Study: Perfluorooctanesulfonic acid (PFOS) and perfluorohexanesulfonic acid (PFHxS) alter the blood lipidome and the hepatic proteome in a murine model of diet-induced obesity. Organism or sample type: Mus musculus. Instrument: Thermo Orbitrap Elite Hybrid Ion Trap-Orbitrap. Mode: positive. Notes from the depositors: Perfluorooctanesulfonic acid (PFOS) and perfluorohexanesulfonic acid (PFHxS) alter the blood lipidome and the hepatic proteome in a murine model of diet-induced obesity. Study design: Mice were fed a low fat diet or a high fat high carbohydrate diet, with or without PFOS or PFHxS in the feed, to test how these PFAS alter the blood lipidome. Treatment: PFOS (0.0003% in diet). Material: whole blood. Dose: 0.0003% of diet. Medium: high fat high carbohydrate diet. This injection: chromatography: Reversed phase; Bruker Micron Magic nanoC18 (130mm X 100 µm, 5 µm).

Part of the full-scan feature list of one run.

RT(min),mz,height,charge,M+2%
46.35,983.275,1.7e3,-,-
46.35,478.997,1.7e3,-,-
46.35,1019.216,1.6e3,-,-
46.35,1076.302,1.4e3,-,-
46.35,467.102,1.1e3,-,-
46.42,859.203,1.6e3,-,-
46.55,414.270,3.3e3,-,-
46.62,527.158,3.9e3,-,-
46.62,429.519,2.6e3,-,-
46.62,428.575,2.6e3,-,-
46.62,429.574,2.4e3,-,-
46.62,428.711,2.0e3,-,-
46.62,428.551,1.4e3,-,-
46.81,381.297,1.8e4,1,-
46.81,612.162,1.7e4,-,-
46.81,614.160,5.1e3,-,-
46.81,359.315,3.8e3,-,-
46.81,428.719,2.2e3,-,-
46.81,593.597,2.1e3,-,-
46.81,383.101,1.7e3,-,-
46.81,354.650,1.2e3,-,-
46.88,428.520,2.7e3,-,-
46.88,429.483,2.3e3,-,-
46.88,400.379,2.2e3,-,-
46.88,428.476,2.2e3,-,-
46.88,429.765,2.0e3,-,-
46.88,354.347,1.8e3,-,-
46.88,541.120,1.5e3,-,-
46.88,621.113,1.3e3,-,-
46.96,608.988,3.1e3,-,-
46.96,428.454,3.0e3,-,-
46.96,953.215,2.9e3,-,-
46.96,429.608,2.8e3,-,-
46.96,429.495,2.7e3,-,-
46.96,693.115,2.6e3,-,-
46.96,428.511,2.4e3,-,-
46.96,429.690,2.2e3,-,-
46.96,429.587,2.1e3,-,-
46.96,911.235,2.0e3,-,-
46.96,1224.341,2.0e3,-,-
46.96,429.751,1.7e3,-,-
46.96,355.559,1.6e3,-,-
46.96,354.591,1.4e3,-,-
47.03,428.704,1.6e3,-,-
47.10,427.926,7.6e3,-,-
47.10,429.740,2.9e3,-,-
47.10,699.217,2.8e3,-,-
47.17,463.130,3.3e4,1,22
47.17,776.230,3.2e4,1,48
47.17,799.181,2.7e4,1,59
47.17,727.142,2.3e4,1,-
47.17,687.184,2.2e4,-,-
47.17,857.204,2.0e4,-,-
47.17,1079.260,2.0e4,1,36
47.17,653.123,1.9e4,1,-
47.17,1225.297,1.8e4,-,-
47.17,1154.278,1.7e4,-,-
47.17,1147.324,1.5e4,1,57
47.17,857.185,1.5e4,-,-
47.17,639.089,1.3e4,-,-
47.17,1333.343,1.3e4,1,-
47.17,1146.322,1.3e4,-,-
47.17,1073.304,1.2e4,-,-
47.17,1072.305,1.0e4,-,-
47.17,1084.378,1.0e4,1,-
47.17,859.181,9.3e3,-,-
47.17,1022.237,9.2e3,1,59
47.17,1221.342,8.9e3,-,-
47.17,613.162,8.9e3,-,-
47.17,1096.255,8.9e3,1,-
47.17,1021.236,8.8e3,-,-
47.17,723.140,8.6e3,1,53
47.17,726.211,8.6e3,1,60
47.17,851.250,8.4e3,-,-
47.17,1083.380,8.3e3,-,-
47.17,852.249,8.2e3,-,-
47.17,801.160,8.2e3,-,-
47.17,853.247,8.0e3,-,-
47.17,913.191,7.9e3,-,-
47.17,557.151,7.5e3,-,-
47.17,697.058,7.4e3,-,-
47.17,1296.360,7.3e3,-,-
47.17,1301.316,7.3e3,-,-
47.17,1082.379,7.1e3,-,-
47.17,712.232,7.0e3,1,-
47.17,785.128,7.0e3,-,-
47.17,1095.255,7.0e3,-,-
47.17,1024.213,6.9e3,1,-
47.17,713.089,6.8e3,-,-
47.17,713.108,6.8e3,-,-
47.17,1008.360,6.7e3,1,64
47.17,354.192,6.1e3,-,-
47.17,1075.303,6.1e3,-,-
47.17,705.131,5.7e3,1,-
47.17,910.235,5.6e3,-,-
47.17,989.211,5.5e3,-,-
47.17,1192.301,5.4e3,-,-
47.17,915.192,4.9e3,-,-
47.17,716.227,4.7e3,1,-
47.17,450.096,4.6e3,-,-
